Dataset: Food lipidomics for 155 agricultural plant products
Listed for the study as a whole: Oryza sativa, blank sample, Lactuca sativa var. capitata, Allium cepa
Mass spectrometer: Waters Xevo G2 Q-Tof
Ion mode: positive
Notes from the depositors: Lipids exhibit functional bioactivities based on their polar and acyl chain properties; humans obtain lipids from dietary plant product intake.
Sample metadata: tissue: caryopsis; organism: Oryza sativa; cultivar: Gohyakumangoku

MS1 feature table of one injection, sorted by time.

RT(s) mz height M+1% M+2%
272 410.388 6.0e2 - -
275 425.383 7.0e2 - -
277 371.315 6.4e2 - -
277 799.626 6.4e2 - -
278 129.103 1.2e3 - -
280 654.557 1.2e3 - -
280 556.489 1.1e3 - -
281 654.573 1.4e3 - -
281 229.146 1.1e3 - -
281 215.127 6.1e2 - -
281 295.192 5.9e2 - -
284 637.479 1.8e3 53 -
284 775.607 1.4e3 - -
284 117.094 6.0e2 - -
285 589.425 1.8e3 47 -
285 198.161 8.9e2 - -
285 779.564 8.6e2 - -
285 201.116 7.6e2 - -
286 171.149 1.2e3 - -
286 262.167 1.0e3 - -
287 420.316 1.1e3 - -
287 338.338 9.4e2 - -
287 782.586 8.6e2 - -
287 129.105 1.1e3 - -
287 209.118 7.8e2 - -
287 213.119 7.1e2 - -
288 188.957 1.3e3 - -
288 167.109 9.2e2 - -
288 596.516 6.9e2 - -
288 243.124 6.0e2 - -
288 583.460 1.4e3 - -
288 121.122 1.4e3 - -
288 785.583 9.9e2 - -
288 413.264 9.7e2 - -
288 215.129 8.0e2 - -
288 269.177 7.8e2 - -
288 265.143 6.0e2 - -
289 547.473 1.8e3 - -
289 395.362 1.7e3 - -
289 754.615 1.4e3 - -
289 420.322 1.0e3 - -
289 193.144 1.0e3 - -
289 559.517 9.4e2 - -
289 205.086 9.1e2 - -
289 137.101 7.1e2 - -
289 213.141 7.1e2 - -
290 595.589 1.7e3 - -
290 762.602 1.7e3 60 -
290 190.959 1.6e3 - -
290 165.092 1.2e3 - -
290 213.152 8.8e2 - -
290 776.608 7.0e2 - -
291 429.371 1.7e3 33 -
291 397.382 7.1e2 - -
291 239.130 6.2e2 - -
291 244.155 6.0e2 - -
291 139.048 6.2e2 - -
292 772.629 1.8e3 55 -
292 251.187 1.6e3 - -
292 794.608 1.0e3 - -
292 610.536 9.0e2 - -
292 396.374 5.9e2 - -
293 784.592 1.4e3 51 -
293 577.425 9.7e2 - -
293 111.092 8.6e2 - -
293 225.113 8.1e2 - -
293 288.185 8.1e2 - -
293 201.112 7.1e2 - -
293 171.142 7.1e2 - -
293 1179.842 6.4e2 - -
293 163.135 6.2e2 - -
293 183.102 1.4e3 - -
294 211.133 1.3e3 - -
294 213.113 1.0e3 - -
294 177.054 8.4e2 - -
294 577.405 6.7e2 - -
295 800.620 1.4e3 61 -
295 203.179 1.3e3 - -
295 217.196 9.9e2 - -
296 299.272 6.8e2 - -
296 806.586 6.7e2 - -
296 190.954 1.3e3 - -
296 195.067 1.2e3 - -
296 245.141 1.0e3 - -
296 255.125 8.8e2 - -
296 614.472 6.4e2 - -
296 610.549 5.9e2 - -
297 171.104 8.4e2 - -
297 309.209 7.5e2 - -
297 429.376 7.0e2 - -
297 267.160 6.4e2 - -
299 704.587 1.7e3 - -
299 577.425 1.2e3 - -
299 279.233 7.8e2 - -
299 237.149 5.9e2 - -
300 750.619 1.5e3 - -
300 649.567 1.5e3 - -
300 705.581 1.5e3 54 -
300 663.576 1.3e3 - -
300 787.597 1.3e3 - -
300 229.141 1.2e3 - -
300 623.519 1.0e3 - -
300 449.339 1.0e3 - -
300 751.633 6.8e2 - -
300 141.090 6.3e2 - -
301 746.572 1.2e3 - -
301 761.608 8.8e2 - -
302 183.100 1.4e3 - -
303 144.982 7.1e2 - -
304 760.581 1.3e3 - -
304 255.157 9.9e2 - -
304 523.469 9.6e2 - -
304 1167.849 7.9e2 - -
304 195.122 7.3e2 - -
304 269.249 7.1e2 - -
306 395.368 1.5e3 - -
306 608.553 1.4e3 - -
306 610.185 1.0e3 - -
306 151.099 9.6e2 - -
306 260.147 8.8e2 - -
306 371.311 8.0e2 - -
306 1165.854 7.5e2 - -
306 244.152 6.7e2 - -
306 199.168 6.6e2 - -
308 251.185 1.7e3 - -
308 211.134 1.5e3 - -
308 586.527 1.4e3 - -
308 589.477 1.4e3 - -
308 203.177 1.3e3 - -
308 217.197 9.3e2 - -
308 187.096 8.3e2 - -
309 169.084 1.6e3 - -
309 604.445 8.3e2 - -
309 207.161 6.8e2 - -
309 211.097 5.9e2 - -
310 171.149 1.4e3 - -
310 139.046 9.9e2 - -
310 772.587 8.5e2 - -
310 690.493 7.8e2 - -
310 309.226 6.7e2 - -
312 608.458 9.9e2 - -
312 255.162 9.4e2 - -
312 244.157 7.1e2 - -
312 185.116 8.4e2 - -
312 195.138 7.1e2 - -
314 190.954 1.5e3 - -
314 420.319 1.2e3 - -
314 444.402 8.4e2 - -
314 787.612 7.2e2 - -
315 681.592 9.8e2 - -
315 274.166 6.9e2 - -
315 177.056 5.9e2 - -
317 337.272 1.5e3 - -
318 139.077 1.0e3 - -
318 153.091 6.2e2 - -
320 339.294 1.2e3 - -
320 229.141 1.1e3 - -
320 634.506 9.7e2 - -
320 753.641 8.7e2 - -
320 710.595 7.7e2 - -
320 708.588 6.9e2 - -
320 211.093 6.4e2 - -
322 675.507 8.8e2 - -
322 784.596 7.5e2 - -
322 167.109 6.8e2 - -
323 621.536 6.2e2 - -
325 197.119 1.0e3 - -
325 318.194 9.3e2 - -
325 760.592 8.4e2 - -
325 393.288 7.6e2 - -
326 444.415 9.2e2 - -
326 338.342 8.6e2 - -
326 384.343 6.6e2 - -
326 288.183 6.0e2 - -
327 151.095 1.1e3 - -
327 399.344 7.7e2 38 -
327 111.081 6.4e2 - -
327 165.093 6.1e2 - -
328 251.185 1.6e3 - -
328 185.119 8.0e2 - -
328 171.098 8.9e2 - -
328 237.174 6.6e2 - -
328 215.127 6.3e2 - -
329 155.105 1.0e3 - -
329 239.129 7.3e2 - -
329 167.104 7.1e2 - -
329 609.462 7.0e2 - -
329 102.091 6.9e2 - -
330 420.310 1.4e3 - -
330 624.518 1.3e3 - -
330 449.333 7.8e2 - -
330 225.111 7.7e2 - -
330 117.092 7.7e2 - -
330 141.091 6.2e2 - -
330 257.139 6.1e2 - -
330 624.529 1.5e3 - -
330 867.676 1.4e3 - -
330 607.470 1.2e3 - -
330 229.145 1.1e3 - -
330 213.111 8.7e2 - -
